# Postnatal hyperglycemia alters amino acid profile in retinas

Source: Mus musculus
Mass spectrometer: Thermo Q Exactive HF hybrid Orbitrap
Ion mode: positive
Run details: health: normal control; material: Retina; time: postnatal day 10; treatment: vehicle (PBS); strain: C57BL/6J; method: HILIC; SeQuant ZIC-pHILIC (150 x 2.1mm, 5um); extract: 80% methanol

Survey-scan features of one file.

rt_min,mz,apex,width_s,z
10.66,310.2585,8.4e4,55,-
10.66,240.1074,6.1e4,15,-
10.66,133.0318,5.9e4,10,-
10.66,146.1493,5.8e4,7,-
10.66,375.1985,5.7e4,4,-
10.66,261.1192,5.5e4,7,-
10.68,328.1136,3.4e5,12,1
10.68,233.1130,2.6e5,12,-
10.68,136.0618,2.2e5,12,-
10.68,426.0477,2.2e5,10,-
10.68,392.0341,1.8e5,9,-
10.68,114.0553,1.5e5,21,-
10.68,311.1232,1.4e5,9,-
10.68,161.0919,1.1e5,10,-
10.68,123.0406,8.3e4,29,-
10.68,125.0712,7.5e4,52,-
10.68,203.0524,7.4e4,13,-
10.68,177.0690,7.3e4,10,-
10.68,251.1235,6.0e4,9,-
10.68,234.0970,4.1e4,12,-
10.68,222.0430,3.2e4,7,-
10.71,170.0575,2.8e5,10,-
10.71,236.1126,2.1e5,15,-
10.71,335.0945,2.0e5,12,-
10.71,217.0681,1.4e5,10,-
10.71,349.0673,8.8e4,10,-
10.71,219.1337,8.6e4,9,-
10.71,84.0450,6.8e4,7,-
10.73,164.0292,2.9e5,12,-
10.73,107.0658,1.5e5,10,-
10.73,72.0560,1.2e5,7,-
10.73,87.0792,1.2e5,11,-
10.76,120.0892,2.6e5,6,-
10.82,343.1645,3.3e5,24,-
10.82,136.0480,3.1e5,5,-
10.82,479.1402,1.9e5,12,-
10.82,104.1074,1.3e5,12,-
10.89,131.9397,3.7e5,11,-
10.89,332.5615,3.3e5,28,-
10.89,235.0247,3.2e5,25,-
